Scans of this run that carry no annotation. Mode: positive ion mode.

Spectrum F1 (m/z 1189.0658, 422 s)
peakList = [(190.0825,22),(289.1507,91),(402.2364,29),(588.3152,45),(614.3278,57),(713.3939,33),(716.3743,27),(803.4038,33),(831.0331,41),(887.5766,46),(902.4749,41),(937.1080,82),(937.6102,45),(993.6494,78),(994.1498,40),(1014.5662,44),(1015.5632,24),(1050.1946,86),(1050.6967,52),(1087.3362,77),(1087.6718,96),(1120.3607,334),(1120.6948,409),(1123.7310,67),(1124.2292,44),(1139.3700,49),(1139.7046,79),(1161.6237,32),(1173.2576,119),(1173.7626,80),(1177.7134,109),(1178.0439,105),(1183.3850,941),(1183.7206,999),(1184.0540,34),(1189.0620,122)]

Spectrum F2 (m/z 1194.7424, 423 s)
peakList = [(289.1491,87),(402.2370,32),(588.3150,45),(614.3296,41),(713.3941,31),(716.3720,28),(803.4084,39),(831.0377,28),(887.5750,31),(902.4774,33),(937.1076,68),(937.6057,33),(993.6475,58),(994.1545,33),(1014.5592,31),(1050.1921,69),(1050.6910,48),(1087.3379,68),(1087.6744,91),(1120.3606,331),(1120.6954,375),(1123.7260,57),(1124.2250,33),(1139.3702,50),(1139.7058,62),(1161.6359,30),(1173.2606,83),(1173.7614,62),(1177.7103,99),(1178.0464,97),(1183.3849,970),(1183.7196,999),(1184.0557,30),(1189.0604,115),(1189.3982,144),(1194.7396,81)]

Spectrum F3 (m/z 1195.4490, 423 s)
peakList = [(289.1518,57),(588.3175,21),(614.3322,30),(937.6119,36),(938.1100,24),(994.1534,39),(994.6564,24),(1014.5601,21),(1050.6929,40),(1051.1990,36),(1088.0071,70),(1088.3395,32),(1120.6982,50),(1121.0294,309),(1121.3615,166),(1124.2244,29),(1124.7296,32),(1140.0361,52),(1140.3721,27),(1173.7600,47),(1174.2622,56),(1178.0514,31),(1178.3788,97),(1178.7141,50),(1183.7229,107),(1184.0547,999),(1184.3910,463),(1189.7314,139),(1190.0646,64)]

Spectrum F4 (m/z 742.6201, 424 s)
peakList = [(184.0748,20),(250.2518,55),(264.2694,242),(341.3054,34),(544.5467,111),(562.5565,414),(580.5704,65),(601.5247,109),(627.5320,221),(724.6091,999),(725.5094,44),(742.6110,553)]

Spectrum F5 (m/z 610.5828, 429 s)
peakList = [(252.2676,67),(264.2686,334),(282.2806,42),(312.2649,24),(328.3225,22),(338.2777,32),(339.2796,21),(562.5591,96),(574.5560,292),(575.4965,115),(592.5657,999),(610.5783,200)]

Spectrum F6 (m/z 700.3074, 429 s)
peakList = [(81.0344,77),(135.1232,100),(309.2464,113),(311.2597,999),(313.2704,622),(337.2737,66),(339.2947,541),(362.2457,164),(364.2640,561),(388.2646,508),(390.2675,439),(390.2864,552),(392.2875,170),(434.2668,134),(559.5054,593)]

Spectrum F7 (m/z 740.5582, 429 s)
peakList = [(121.0977,5),(161.9631,10),(179.9791,10),(184.0733,12),(264.2634,6),(265.2516,7),(265.2765,8),(266.2859,9),(279.2703,6),(322.3155,7),(325.2679,21),(337.2764,38),(339.2903,199),(351.2901,40),(353.3023,116),(363.2899,33),(365.3098,11),(376.2651,6),(377.3032,6),(388.2597,64),(390.2766,25),(402.2785,92),(404.2864,28),(415.1945,8),(441.2151,9),(462.2981,37),(476.3194,6),(578.5884,19),(599.4819,22),(599.5420,165),(625.5139,33),(697.4626,26),(702.5162,7),(722.5596,16),(723.5952,7),(740.5527,999)]

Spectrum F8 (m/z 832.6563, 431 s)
peakList = [(184.0730,150),(264.2695,49),(633.5757,23),(634.5844,29),(647.5984,781),(652.6047,114),(745.5999,43),(774.6005,999),(814.6561,263)]

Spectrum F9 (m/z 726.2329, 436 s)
peakList = [(292.3080,68),(303.2715,104),(337.2701,528),(339.2896,999),(339.3219,55),(363.2774,113),(388.2595,781),(390.2570,78),(390.2750,117),(462.2908,128),(462.3211,43),(585.5273,168),(585.5466,96),(587.5490,96)]

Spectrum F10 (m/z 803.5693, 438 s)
peakList = [(124.9998,49),(184.0732,999),(185.0755,67),(186.0771,71),(321.3433,48),(339.2863,98),(340.2906,37),(343.3018,74),(366.3691,92),(385.2791,123),(386.2806,241),(418.3046,94),(419.3039,98),(419.3213,84),(588.5706,65),(603.5698,111),(604.6337,39),(606.5830,151),(622.5812,66),(624.5897,140),(639.6035,61),(640.6216,91),(641.6209,71),(660.5963,280),(662.5526,51),(702.5277,74),(729.5677,43),(768.6125,68),(768.6426,89),(785.5845,56),(785.6526,224),(786.6399,202)]

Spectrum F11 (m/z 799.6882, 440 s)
peakList = [(184.0744,60),(262.2545,92),(263.2568,66),(589.5767,47),(600.5723,50),(601.5742,303),(602.5862,30),(603.5916,36),(618.5827,60),(619.5852,351),(637.5965,29),(764.6403,70),(781.6381,999),(782.6509,62),(788.6158,23)]

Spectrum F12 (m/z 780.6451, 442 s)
peakList = [(245.2278,27),(262.2531,97),(294.3145,26),(295.3193,28),(307.2983,29),(308.3044,29),(356.3544,27),(387.2905,464),(388.2933,898),(389.2972,588),(391.3177,23),(392.2928,263),(393.2953,400),(394.2988,216),(511.3032,65),(512.3030,60),(600.5692,221),(602.5880,25),(618.5836,167),(637.5483,44),(638.5609,67),(639.5664,999),(762.5702,81)]

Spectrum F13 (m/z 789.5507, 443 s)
peakList = [(86.0986,36),(125.0007,98),(184.0737,999),(184.9628,45),(185.0760,384),(524.3710,31),(525.3745,45),(606.5540,27),(787.1011,209)]

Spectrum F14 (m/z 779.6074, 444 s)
peakList = [(294.3156,34),(295.3199,28),(307.3002,44),(308.3029,32),(361.2754,22),(387.2899,851),(388.2939,999),(390.3071,37),(392.2931,463),(393.2965,347),(510.2988,41),(511.3002,71),(637.5575,39),(638.5579,569),(761.5719,75),(777.0866,33)]

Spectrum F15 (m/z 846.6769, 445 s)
peakList = [(184.0736,51),(661.6122,999),(788.6151,429)]

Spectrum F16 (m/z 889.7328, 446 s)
peakList = [(184.0726,181),(605.5452,28),(788.6152,999),(789.5928,30),(789.6226,24),(789.6461,22),(790.6158,42)]

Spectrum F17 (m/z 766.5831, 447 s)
peakList = [(135.1115,14),(184.0713,41),(203.1831,25),(262.2545,123),(263.2561,181),(264.2592,60),(264.2729,30),(280.2954,19),(293.2840,13),(308.3307,28),(321.3165,30),(361.2742,180),(375.2919,69),(378.2751,206),(389.3051,578),(392.2887,43),(406.3095,155),(484.2793,20),(512.3004,22),(574.5708,28),(585.5679,15),(585.6011,16),(586.5784,120),(587.5950,13),(588.5903,48),(603.6034,24),(604.5914,68),(625.5021,44),(625.5498,298),(748.5646,42),(766.5750,999)]

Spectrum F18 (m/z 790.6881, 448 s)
peakList = [(125.0000,55),(184.0730,999),(185.0759,498),(186.0775,236),(262.2531,177),(264.2690,296),(282.2800,31),(385.2734,35),(598.5944,31),(605.5486,79),(610.5923,281),(612.6075,76),(628.6021,133),(788.1036,133)]

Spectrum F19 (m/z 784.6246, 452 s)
peakList = [(184.0740,24),(284.2976,44),(586.5923,39),(604.6044,669),(622.6146,999),(766.6546,123)]

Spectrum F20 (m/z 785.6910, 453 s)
peakList = [(125.0012,23),(184.0740,999),(284.2951,26),(587.5966,26),(604.6056,104),(605.6060,583),(622.6130,151),(623.6166,863),(767.6467,134)]

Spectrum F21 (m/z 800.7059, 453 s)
peakList = [(184.0743,344),(185.0773,63),(252.2700,26),(264.2701,142),(282.2808,44),(356.3538,41),(590.5889,62),(602.5880,350),(604.6029,42),(620.5977,833),(638.6085,999),(659.5892,29),(782.6513,800)]

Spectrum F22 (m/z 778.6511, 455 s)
peakList = [(184.0721,11),(250.2528,13),(252.2679,9),(262.2503,5),(264.2681,135),(282.2796,8),(294.3197,5),(307.3015,6),(313.2721,10),(314.2812,6),(315.2828,5),(341.3060,6),(342.3103,10),(387.2901,187),(389.3033,11),(390.2786,6),(392.2913,91),(466.3327,5),(510.2928,14),(579.5303,8),(580.5403,14),(581.5344,36),(586.5955,9),(598.5898,80),(599.5453,6),(600.6133,13),(616.6049,28),(637.5569,67),(743.6109,5),(760.5714,6),(776.1959,9),(778.6501,999)]

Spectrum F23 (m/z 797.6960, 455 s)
peakList = [(264.2697,130),(265.2726,87),(598.5896,21),(599.5960,123),(601.6129,21),(616.5999,82),(617.6071,409),(635.6180,53),(656.5696,84),(779.6590,999)]

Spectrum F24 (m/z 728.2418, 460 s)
peakList = [(265.2519,20),(292.2976,36),(305.2808,34),(337.2703,23),(339.2900,999),(390.2753,605),(392.2940,23),(462.2968,62),(464.3138,22),(587.5413,330),(710.5457,40)]

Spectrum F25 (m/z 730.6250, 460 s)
peakList = [(121.1015,27),(135.1170,35),(149.1324,22),(247.2425,36),(265.2530,64),(289.2896,23),(294.3163,112),(307.3004,149),(308.2958,42),(338.2156,25),(339.2894,915),(367.3212,36),(392.2923,999),(448.3189,28),(462.2989,203),(466.3303,64),(571.5452,34),(589.5551,690),(712.5649,134),(728.2448,40)]

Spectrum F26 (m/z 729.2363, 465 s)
peakList = [(245.2255,32),(247.2365,32),(266.2598,33),(294.3153,105),(339.2892,999),(340.2951,595),(390.2767,407),(391.2850,325),(392.2842,94),(392.3055,88),(444.2926,405),(463.2794,73),(463.3007,29),(588.5451,532),(589.5507,221),(589.5825,50),(711.5663,145)]

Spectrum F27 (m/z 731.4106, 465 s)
peakList = [(121.1026,26),(135.1176,30),(247.2436,26),(265.2545,48),(266.2569,34),(294.3172,84),(295.3202,73),(307.3013,105),(308.3023,123),(309.3000,24),(339.2898,999),(340.2936,853),(392.2932,846),(393.2968,823),(462.2990,134),(463.3023,160),(466.3308,38),(467.3328,44),(572.5490,39),(589.5555,125),(590.5591,819),(713.5681,166),(729.2456,61)]

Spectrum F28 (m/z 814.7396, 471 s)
peakList = [(86.0982,29),(125.0002,87),(184.0731,999),(184.9618,21),(185.0755,388),(264.2686,28),(616.6039,38),(634.6178,69),(652.6313,24),(796.6744,432),(812.0842,113)]

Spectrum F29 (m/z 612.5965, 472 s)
peakList = [(264.2691,149),(313.2744,525),(339.2898,565),(577.5182,999),(595.5282,84)]

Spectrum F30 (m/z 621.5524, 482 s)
peakList = [(262.2568,135),(263.2608,289),(264.2695,68),(265.2484,34),(265.2717,122),(267.2930,41),(270.2351,55),(281.2666,28),(337.2800,77),(338.2609,31),(338.2812,92),(339.2925,999),(340.2915,242),(341.3070,286),(361.2687,95),(362.2781,48),(529.5126,77),(585.5755,61),(585.5994,20),(586.5203,101),(603.5350,700),(603.5829,904),(603.6221,72),(604.5336,256),(621.5447,726)]

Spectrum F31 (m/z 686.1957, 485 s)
peakList = [(147.0709,16),(148.0715,5),(207.0343,15),(209.0293,13),(221.0783,41),(222.0895,11),(223.0804,13),(266.9992,7),(269.0047,17),(281.0516,29),(283.0556,10),(324.9852,5),(341.0161,35),(341.0344,12),(341.3169,5),(341.9195,5),(342.0170,41),(343.0169,81),(355.0749,21),(357.0700,69),(400.9974,6),(402.9885,18),(429.0911,104),(429.1183,8),(430.0926,51),(431.0561,6),(431.0895,152),(447.1416,6),(686.2022,999)]

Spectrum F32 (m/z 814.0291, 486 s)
peakList = [(125.0002,31),(184.0737,999),(264.2684,37),(265.2722,22),(615.6263,34),(632.6302,50),(633.6359,283),(650.6434,51),(651.6467,347),(795.6871,236),(811.0912,23)]

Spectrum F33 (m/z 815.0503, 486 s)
peakList = [(125.0000,30),(184.0734,999),(185.0762,130),(633.6355,42),(634.6396,152),(651.6461,45),(652.6474,179),(796.6862,181)]

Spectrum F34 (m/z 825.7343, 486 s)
peakList = [(264.2689,109),(265.2722,66),(627.6262,116),(644.6302,61),(645.6369,393),(663.6486,46),(684.6003,94),(807.6893,999)]

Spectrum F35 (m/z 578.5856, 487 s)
peakList = [(266.2836,256),(266.3052,5),(284.2953,44),(312.3261,83),(560.5756,273),(560.6105,8),(578.5826,999)]

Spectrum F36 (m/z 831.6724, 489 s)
peakList = [(184.0730,26),(264.2686,61),(265.2715,75),(266.2752,34),(621.6277,36),(631.6208,93),(632.6232,103),(633.6267,222),(634.5815,60),(635.6419,21),(649.6309,83),(650.6334,116),(651.6378,260),(669.6545,67),(811.6851,39),(812.6877,34),(813.6887,999)]

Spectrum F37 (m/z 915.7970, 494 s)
peakList = [(88.1125,22),(102.1328,17),(184.0743,89),(497.3799,25),(556.3267,22),(615.6284,20),(630.6343,30),(632.6180,21),(633.6278,64),(634.6277,20),(648.6278,24),(651.6599,17),(687.6253,17),(732.5898,80),(794.6676,26),(794.6931,70),(795.6888,130),(810.6979,177),(812.6946,74),(813.7004,30),(813.7120,31),(814.6920,79),(815.6977,47),(815.7551,19),(816.6416,178),(816.7016,66),(828.6545,83),(828.6961,48),(842.6462,39),(842.7012,27),(855.5842,32),(856.5810,107),(857.6837,195),(857.7154,41),(880.7231,20),(915.8037,999)]

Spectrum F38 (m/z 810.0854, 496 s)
peakList = [(184.0722,370),(264.2678,432),(265.2688,66),(282.2816,93),(389.3025,55),(390.2777,259),(390.3094,98),(392.2910,135),(395.3564,46),(417.3363,76),(418.3420,138),(419.3282,66),(419.3522,123),(420.3284,83),(421.3649,819),(520.4355,103),(520.4547,53),(525.3903,85),(544.3846,170),(602.6189,46),(612.5996,80),(618.6298,69),(627.5339,186),(629.6082,81),(630.6170,798),(632.6169,47),(632.6465,70),(648.6298,189),(668.6133,72),(669.6208,768),(750.5635,181),(774.6732,132),(791.6341,117),(791.7089,68),(792.6637,999),(794.6716,46)]

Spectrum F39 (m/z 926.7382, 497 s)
peakList = [(184.0739,78),(507.3445,23),(508.3533,23),(633.6379,25),(659.6521,32),(794.6945,45),(795.6827,60),(821.7109,109),(839.7171,39),(843.6698,118),(866.6213,121),(868.6753,999),(926.7463,338)]

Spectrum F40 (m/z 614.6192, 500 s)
peakList = [(264.2695,436),(313.2748,451),(327.2913,33),(341.3056,526),(579.5345,999),(597.5375,25),(597.5573,32),(614.6184,791)]

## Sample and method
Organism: Mus musculus
Sample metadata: enos background: +/+; genotype: db/m; health: control; material: sciatic nerve
Dataset: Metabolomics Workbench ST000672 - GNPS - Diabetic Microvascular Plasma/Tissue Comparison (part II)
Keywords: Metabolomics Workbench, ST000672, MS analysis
